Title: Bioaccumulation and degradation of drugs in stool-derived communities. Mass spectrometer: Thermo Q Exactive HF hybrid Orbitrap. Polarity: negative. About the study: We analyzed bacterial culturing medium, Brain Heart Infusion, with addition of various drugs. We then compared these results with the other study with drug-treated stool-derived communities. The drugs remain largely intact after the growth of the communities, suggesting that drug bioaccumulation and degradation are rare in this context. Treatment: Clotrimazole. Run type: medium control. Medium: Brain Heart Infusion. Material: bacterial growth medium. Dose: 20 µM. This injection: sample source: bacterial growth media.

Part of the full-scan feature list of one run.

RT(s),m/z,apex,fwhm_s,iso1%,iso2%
148,279.135,7.4e5,3,13,-
148,177.040,4.8e5,2,-,-
148,272.162,4.8e5,3,-,-
148,376.188,4.4e5,3,-,-
148,363.178,3.7e5,3,-,-
148,229.937,2.5e5,3,-,-
148,501.200,2.5e5,2,-,-
148,323.102,2.1e5,2,-,-
148,316.115,2.1e5,3,-,-
148,470.263,2.1e5,3,-,-
148,217.083,1.8e5,2,-,-
148,444.197,1.6e5,2,-,-
148,272.024,1.5e5,2,-,-
149,365.120,1.1e6,1,-,-
149,409.147,9.8e5,2,-,-
149,305.081,9.6e5,2,-,-
149,245.096,4.9e5,3,-,-
149,201.957,4.4e5,2,-,-
149,117.928,3.7e5,2,-,-
149,174.077,3.5e5,2,-,-
149,333.131,3.3e5,3,-,-
149,236.093,3.2e5,2,-,-
149,144.077,2.7e5,2,-,-
149,425.160,2.4e5,2,-,-
149,409.246,2.4e5,4,-,-
149,657.327,2.1e5,3,54,-
149,141.066,2.1e5,2,-,-
149,170.045,2.1e5,5,-,-
149,314.136,1.6e5,5,-,-
149,114.933,1.6e5,3,-,-
149,221.093,1.5e6,3,10,-
149,401.157,5.9e5,2,-,-
149,297.070,4.5e5,2,-,-
149,284.162,4.2e5,3,-,-
149,88.039,3.5e5,2,-,-
149,488.273,2.9e5,1,-,-
149,119.012,2.4e5,2,-,-
149,444.246,2.3e5,2,-,-
149,224.067,2.3e5,3,-,-
149,131.045,2.1e5,2,-,-
149,260.104,2.0e5,3,-,-
149,373.209,1.8e5,3,-,-
149,379.136,1.7e5,2,-,-
149,71.013,1.6e6,3,-,-
149,129.936,6.2e5,2,-,-
149,187.022,4.6e5,5,-,-
149,252.099,3.4e5,2,-,-
149,174.926,1.9e5,2,-,-
149,85.029,1.6e5,6,-,-
149,114.027,1.4e5,5,-,-
150,113.007,9.2e5,2,-,-
150,269.112,7.3e5,4,9,-
150,112.962,6.9e5,2,-,-
150,99.925,5.5e5,3,-,-
150,266.088,2.8e5,2,-,-
150,261.979,2.5e5,2,-,-
150,281.112,1.8e5,3,-,-
150,289.081,2.7e5,3,-,-
150,326.125,2.3e5,4,-,-
150,793.364,1.9e5,2,110,-
150,827.356,1.8e5,2,-,-
151,724.874,1.5e6,3,12,-
151,792.861,1.1e6,3,18,-
151,267.060,8.2e5,2,-,-
151,758.867,6.2e5,3,-,-
151,860.848,5.6e5,3,-,-
151,690.880,5.5e5,3,-,-
151,335.047,3.5e5,3,-,-
151,622.892,2.8e5,3,-,-
151,523.252,2.6e5,3,-,-
151,894.842,2.3e5,2,-,-
151,102.956,2.3e5,4,-,-
151,759.369,2.3e5,2,-,-
151,337.099,2.2e5,4,-,-
151,725.376,2.1e5,3,83,-
151,691.381,2.0e5,3,-,-
151,112.648,1.9e5,3,-,-
151,403.035,1.6e5,2,-,-
151,357.068,1.3e5,2,-,-
151,861.351,1.3e5,2,-,-
151,248.054,1.5e6,2,9,-
151,316.042,9.6e5,2,-,-
151,384.029,4.6e5,2,-,-
151,452.017,2.5e5,2,-,-
151,212.115,2.0e5,3,-,-
151,520.004,1.5e5,2,-,-
151,62.240,1.3e5,3,-,-
152,184.059,5.0e5,3,-,-
152,826.855,4.0e5,3,-,-
152,84.990,1.6e5,4,-,-
152,228.049,2.1e5,3,-,-
152,353.094,1.7e5,2,-,-
152,160.061,1.2e6,4,7,-
152,132.923,1.1e6,6,-,-
152,323.084,6.5e5,2,-,-
152,105.018,5.3e5,2,-,-
152,145.923,3.9e5,4,-,-
152,391.071,3.1e5,2,-,-
152,215.997,2.2e5,3,-,-
152,495.190,1.6e5,2,-,-
152,287.068,1.4e5,2,-,-
153,331.998,1.4e6,3,8,-
153,399.985,1.0e6,2,-,-
153,116.920,7.1e5,5,-,-
153,467.972,6.7e5,2,-,-
153,101.933,5.6e5,5,-,-
153,299.123,5.1e5,3,-,-
153,535.960,4.9e5,2,-,-
153,603.948,3.8e5,2,-,-
153,223.083,3.5e5,4,-,-
153,671.936,3.2e5,2,-,-
153,113.925,3.1e5,5,-,-
153,739.924,2.4e5,2,-,-
153,297.070,1.9e5,3,-,-
153,117.918,1.8e5,2,-,-
153,142.928,1.7e5,2,-,-
153,146.921,1.3e5,3,-,-
153,173.926,7.0e5,7,-,-
153,98.938,2.7e5,8,-,-
153,156.077,2.0e5,2,-,-
153,489.235,1.8e5,3,-,-
154,227.077,1.1e6,2,-,-
154,473.208,8.0e5,3,-,-
154,112.963,7.5e5,3,-,-
154,475.181,3.9e5,2,-,-
154,305.018,3.2e5,3,-,-
154,270.146,3.0e5,2,-,-
154,483.023,2.9e5,2,-,-
154,201.981,2.9e5,2,-,-
154,129.936,2.5e5,8,-,-
154,143.118,2.4e5,2,-,-
154,326.134,1.7e5,2,-,-
154,521.187,1.7e5,2,-,-
154,360.128,1.5e5,3,-,-
154,618.998,1.5e5,2,-,-
154,219.081,1.6e6,3,-,-
154,299.098,1.4e6,2,-,-
154,124.006,1.2e6,2,-,-
154,381.188,1.1e6,2,-,-
154,131.034,8.6e5,4,-,-
154,356.146,7.9e5,3,-,-
154,499.205,7.1e5,2,-,-
154,602.284,6.7e5,3,37,-
154,399.144,6.5e5,2,-,-
154,347.047,6.4e5,2,-,-
154,201.051,6.2e5,2,-,-
154,127.629,4.5e5,1,-,-
154,128.442,4.4e5,1,-,-
154,415.035,4.2e5,2,-,-
154,316.188,4.2e5,3,-,-
154,358.199,4.1e5,2,-,-
154,272.162,4.1e5,3,-,-
154,338.133,3.1e5,2,-,-
154,443.179,2.8e5,4,-,-
154,95.013,2.7e5,4,-,-
154,144.038,1.7e5,4,-,-
154,256.094,1.7e5,2,-,-
154,342.131,1.6e5,2,-,-
154,206.103,1.6e5,2,-,-
154,506.237,1.6e6,3,27,-
154,411.199,1.2e6,2,-,-
154,77.024,1.1e6,2,-,-
154,284.162,1.1e6,3,-,-
154,338.110,1.0e6,1,-,-
154,77.026,1.0e6,2,-,-
154,129.032,9.8e5,2,-,-
154,332.183,9.1e5,2,-,-
154,185.056,7.9e5,3,-,-
154,170.045,7.2e5,2,-,-
154,114.055,4.9e5,4,-,-
154,242.078,4.7e5,2,-,-
154,569.259,4.6e5,2,-,-
154,370.162,3.5e5,4,-,-
154,171.040,3.2e5,2,-,-
154,327.131,3.1e5,4,-,-
154,430.085,2.6e5,2,-,-
154,421.183,2.5e5,2,-,-
154,512.273,2.4e5,3,-,-
154,368.144,2.4e5,1,-,-
154,646.259,2.1e5,2,-,-
154,245.134,2.0e5,2,-,-
155,87.008,1.6e6,2,-,-
155,188.056,1.5e6,2,-,-
155,249.091,1.5e6,3,-,-
155,251.104,1.4e6,2,-,-
155,278.982,1.4e6,1,-,-
155,115.003,1.3e6,2,-,-
155,346.162,1.2e6,2,-,-
155,216.051,1.2e6,1,-,-
155,144.029,1.1e6,2,-,-
155,279.099,9.6e5,1,-,-
155,173.056,9.3e5,3,-,-
155,132.029,8.9e5,3,-,-
155,217.030,8.8e5,2,-,-
155,193.071,7.6e5,2,-,-
155,371.266,6.6e5,2,-,-
155,204.051,6.3e5,3,-,-
155,218.067,6.2e5,1,-,-
155,117.928,6.0e5,2,-,-
155,202.108,5.0e5,3,-,-
155,379.172,4.3e5,3,-,-
155,357.215,4.3e5,2,-,-
155,393.188,3.8e5,3,-,-
155,284.045,3.7e5,2,-,-
155,217.060,3.5e5,2,-,-
155,207.051,3.4e5,3,-,-
155,126.019,3.3e5,2,-,-
155,352.150,2.4e5,2,-,-
155,371.194,2.3e5,5,-,-
155,222.077,2.2e5,3,-,-
155,415.220,1.9e5,5,-,-
155,440.251,1.6e6,2,27,-
155,175.024,1.6e6,2,-,-
155,129.018,1.5e6,2,-,-
155,293.115,1.4e6,2,-,-
155,344.183,1.3e6,3,-,-
155,301.152,1.3e6,3,-,-
155,354.131,1.3e6,2,-,-
155,583.310,1.2e6,2,-,-
155,112.011,1.1e6,2,-,-
155,280.989,5.5e5,2,-,-
155,271.990,5.4e5,1,-,-
155,472.242,2.9e5,3,-,-
155,322.140,2.5e5,4,-,-
155,125.024,2.4e5,3,-,-
155,115.039,1.7e5,3,-,-
156,85.028,1.3e6,2,-,-
156,177.040,1.2e6,7,-,-
156,186.040,1.1e6,2,-,-
156,666.348,1.1e6,2,35,-
156,191.763,7.0e5,1,-,-
156,190.280,6.5e5,2,-,-
156,470.190,5.4e5,2,-,-
156,439.220,5.1e5,2,-,-
156,264.110,4.5e5,3,-,-
156,275.089,4.1e5,3,-,-
156,401.204,2.9e5,10,-,-
156,64.269,1.7e5,2,-,-
156,118.472,1.5e5,3,-,-
156,205.065,8.5e5,2,-,-
156,132.066,3.4e5,2,-,-
156,405.029,3.0e5,2,-,-
156,218.012,2.8e5,2,-,-
156,188.092,1.5e6,3,14,-
156,640.332,1.2e6,2,28,-
156,353.157,8.6e5,2,-,-
156,774.332,6.7e5,2,26,-
156,292.131,6.2e5,2,-,-
156,228.063,6.1e5,2,-,-
156,704.310,5.0e5,3,51,-
156,435.200,4.7e5,2,-,-
156,343.199,3.6e5,4,-,-
156,335.146,2.8e5,2,-,-
156,241.081,2.5e5,2,-,-
157,447.192,1.2e6,3,-,-
157,302.172,9.3e5,2,-,-
157,576.235,6.9e5,2,-,-
157,104.034,4.2e5,5,-,-
157,286.105,4.0e5,3,-,-
157,129.103,3.6e5,3,-,-
157,341.183,2.6e5,8,-,-
157,327.118,2.4e5,3,-,-
157,283.055,2.1e5,2,-,-
157,475.205,8.1e5,2,-,-
157,351.105,6.8e5,2,-,-
157,329.060,4.5e5,2,-,-
157,261.073,4.1e5,2,-,-
157,159.040,3.2e5,2,-,-
157,64.783,2.8e5,3,-,-
157,407.167,2.6e5,2,-,-
157,314.993,2.6e5,2,-,-
157,327.168,2.3e5,3,-,-
157,461.190,2.1e5,2,-,-
157,60.766,2.0e5,2,-,-
157,333.973,2.0e5,2,-,-
157,359.055,1.9e5,2,-,-
157,60.765,1.7e5,2,-,-
157,141.066,1.4e5,2,-,-
158,250.094,4.0e5,5,-,-
158,349.162,3.9e5,12,-,-
158,433.194,3.8e5,2,-,-
158,319.171,3.8e5,9,-,-
158,64.782,2.8e5,3,-,-
158,373.123,2.7e5,2,-,-
158,153.066,2.6e5,2,-,-
158,128.071,2.1e5,16,-,-
158,190.928,1.8e5,3,-,-
158,274.131,1.7e5,3,-,-
158,275.071,6.8e5,2,-,-
158,331.113,5.7e5,3,-,-
158,854.428,4.0e5,2,-,-
158,277.123,2.8e5,3,-,-
158,301.131,2.8e5,2,-,-
158,406.183,2.3e5,3,-,-
159,435.246,5.2e5,2,-,-
159,576.271,2.4e5,3,-,-
159,474.221,2.2e5,2,-,-
159,364.199,1.8e5,2,-,-
159,395.131,7.9e5,3,-,-
159,355.199,7.1e5,2,-,-
159,242.126,4.5e5,2,-,-
159,439.193,3.7e5,2,-,-
159,171.040,3.1e5,2,-,-
159,372.139,1.8e5,2,-,-
159,235.076,1.5e6,3,-,-
159,438.210,1.4e6,2,-,-
159,87.008,1.4e6,3,-,-
159,156.066,1.2e6,3,-,-
159,315.094,1.1e6,2,-,-
159,436.158,1.0e6,2,-,-
159,354.141,8.4e5,2,-,-
159,353.049,4.5e5,2,-,-
159,163.024,3.8e5,3,-,-
159,443.215,3.6e5,3,-,-
159,202.035,2.8e5,3,-,-
159,365.157,2.6e5,3,-,-
159,510.231,2.5e5,2,-,-
159,202.072,2.5e5,3,-,-
159,357.104,2.3e5,2,-,-
159,215.114,2.3e5,2,-,-
159,470.226,1.9e5,7,-,-
159,473.226,1.7e5,3,-,-
159,350.138,1.6e5,4,-,-
160,360.178,1.6e6,2,15,-
160,191.029,1.5e6,5,-,-
160,412.220,1.4e6,3,25,-
160,278.981,1.1e6,3,-,-
160,227.104,1.1e6,3,16,-
160,281.114,1.1e6,2,-,-
160,229.046,1.1e6,2,-,-
160,348.124,1.1e6,3,-,-
160,130.061,8.4e5,3,-,-
160,387.061,8.3e5,2,-,-
160,191.005,7.8e5,3,-,-
160,383.168,7.3e5,2,-,-
160,329.183,7.2e5,3,-,-
160,265.094,6.6e5,2,-,-
160,424.032,6.4e5,2,-,-
160,332.183,5.7e5,3,-,-
160,187.941,5.6e5,6,-,-
160,131.034,5.6e5,3,-,-
160,178.384,5.2e5,2,-,-
160,314.100,5.2e5,3,-,-
160,179.731,5.1e5,2,-,-
160,454.205,5.0e5,3,-,-
160,357.251,4.1e5,3,-,-
160,89.779,3.5e5,2,-,-
160,431.215,3.4e5,4,-,-
160,367.105,3.0e5,1,-,-
160,218.103,3.0e5,2,-,-
160,468.220,2.8e5,3,-,-
160,89.781,2.7e5,2,-,-
160,272.089,2.6e5,5,-,-
160,276.073,1.8e5,4,-,-
160,278.125,1.2e6,4,-,-
160,316.115,1.2e6,2,-,-
160,279.099,1.1e6,3,-,-
160,626.298,1.0e6,2,25,-
160,410.131,1.0e6,2,-,-
160,196.072,9.7e5,2,-,-
160,330.077,7.8e5,3,-,-
160,458.188,7.3e5,2,-,-
160,205.035,6.8e5,7,-,-
160,262.087,6.7e5,2,-,-
160,284.045,6.1e5,1,-,-
160,130.050,6.1e5,5,-,-
160,284.136,5.5e5,2,-,-
160,338.136,4.2e5,2,-,-
160,410.179,4.1e5,2,-,-
160,529.263,4.0e5,2,-,-
160,310.097,3.9e5,4,-,-
160,163.061,3.8e5,3,-,-
160,245.042,3.6e5,2,-,-
160,261.088,3.6e5,2,-,-
160,243.018,3.5e5,2,-,-
160,573.269,3.5e5,3,-,-
160,333.016,3.3e5,2,-,-
160,275.089,3.2e5,3,-,-
160,486.258,2.7e5,3,-,-
160,245.078,2.4e5,8,-,-
160,385.172,2.3e5,3,-,-
160,251.077,2.1e5,3,-,-
160,502.252,1.9e5,4,-,-
160,306.113,1.8e5,5,-,-
160,447.209,1.7e5,3,-,-
160,190.071,1.5e5,3,-,-
160,765.343,1.5e5,2,-,-
161,504.148,1.5e6,2,-,-
161,424.194,1.3e6,3,21,-
161,525.232,1.3e6,2,-,-
161,315.168,1.1e6,5,15,-
161,544.263,9.4e5,3,18,-
161,560.239,9.0e5,2,-,-
161,209.066,7.9e5,5,-,-
161,522.231,7.9e5,2,-,-
161,470.152,7.6e5,2,-,-
161,155.046,7.5e5,2,-,-
161,422.142,5.7e5,1,-,-
161,371.266,5.3e5,3,-,-
161,498.231,5.1e5,2,-,-
